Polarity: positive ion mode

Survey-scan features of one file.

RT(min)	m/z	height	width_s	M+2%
2.47	143.040	5.1e0	4	-
2.48	110.018	9.1e0	5	-
2.49	348.067	6.1e0	3	-
2.49	298.076	3.0e0	4	-
2.50	116.073	1.1e1	5	-
2.50	112.967	9.1e0	5	-
2.50	511.191	3.0e0	4	-
2.51	156.967	7.1e0	4	-
2.51	200.012	3.0e0	4	-
2.52	245.982	9.1e0	4	-
2.54	131.973	4.1e0	3	-
2.55	107.053	1.1e1	2	-
2.55	131.050	3.1e1	3	-
2.55	103.056	2.2e1	4	-
2.57	111.983	7.2e0	4	-
2.57	149.959	3.0e0	4	-
2.57	272.162	3.0e0	4	-
2.57	238.928	3.0e0	7	-
2.57	128.038	3.0e0	3	-
2.58	102.013	7.1e0	8	-
2.60	130.011	1.0e1	5	-
2.60	140.996	4.1e0	4	-
2.60	117.938	8.8e0	3	-
2.60	130.055	4.1e0	3	-
2.61	145.930	1.5e1	6	-
2.61	202.962	6.1e0	6	-
2.62	154.991	9.7e0	6	-
2.64	222.070	4.1e0	5	-
2.65	155.035	3.3e1	3	-
2.65	110.020	1.0e1	8	-
2.65	424.174	6.8e0	6	-
2.66	382.176	2.2e1	3	-
2.66	369.996	3.7e1	5	-
2.66	157.137	5.1e0	5	-
2.67	123.046	1.5e1	4	-
2.67	142.970	8.1e0	6	-
2.68	449.226	4.1e0	3	-
2.69	139.033	5.1e0	5	-
2.69	140.956	4.1e0	4	-
2.71	424.148	5.1e0	4	-
2.71	131.966	4.1e0	6	-
2.71	223.055	4.1e0	4	-
2.73	201.121	1.4e1	3	-
2.73	154.996	7.9e0	5	-
2.74	186.958	3.8e1	8	-
2.74	116.072	5.1e0	5	-
2.75	158.009	1.3e1	5	-
2.76	171.993	1.2e1	4	-
2.76	112.963	9.1e0	5	-
2.77	360.205	8.1e0	4	-
2.77	171.037	5.1e0	3	-
2.78	103.047	4.1e0	4	-
2.79	186.962	3.6e1	5	-
2.79	241.889	8.8e0	7	-
2.81	422.161	2.2e1	5	-
2.81	158.005	2.1e1	5	-
2.81	100.509	9.1e0	8	-
2.81	129.951	4.1e0	3	-
2.82	143.963	1.0e1	3	-
2.82	115.968	1.2e1	5	-
2.82	140.953	5.1e0	4	-
2.82	203.053	4.1e0	3	-
2.82	100.011	3.0e0	7	-
2.83	202.959	8.1e0	4	-
2.83	139.971	5.1e0	5	-
2.83	165.990	4.1e0	3	-
2.83	243.059	3.0e0	6	-
2.85	330.996	4.3e1	3	-
2.87	132.105	1.3e1	3	-
2.88	186.958	3.9e1	6	-
2.88	120.085	3.0e0	3	-
2.89	111.020	2.9e1	25	-
2.89	112.968	1.2e1	5	-
2.90	145.929	1.6e1	5	-
2.90	102.026	6.1e0	5	-
2.90	100.513	6.1e0	6	-
2.91	158.005	2.1e1	3	-
2.91	337.083	3.0e0	3	-
2.92	551.990	4.1e0	4	-
2.93	135.103	2.3e1	3	-
2.93	116.064	4.1e0	4	-
2.93	135.106	2.8e1	4	-
2.95	244.139	4.2e0	6	-
2.96	229.158	1.3e1	5	-
2.96	117.086	4.1e0	4	-
2.97	159.965	1.2e1	3	-
2.98	117.938	1.0e1	10	-
2.99	141.000	5.1e0	5	-
2.99	145.960	7.1e0	6	-
2.99	322.090	4.1e0	3	-
3.01	156.966	1.3e1	5	-
3.01	169.976	1.0e1	4	-
3.01	100.510	7.1e0	4	-
3.02	110.019	1.0e1	12	-
3.02	149.958	5.1e0	3	-
3.03	111.977	9.1e0	10	-
3.03	102.013	7.1e0	4	-
3.04	331.212	4.1e0	4	-
3.04	195.912	3.0e0	7	-
3.05	275.880	6.1e0	4	-
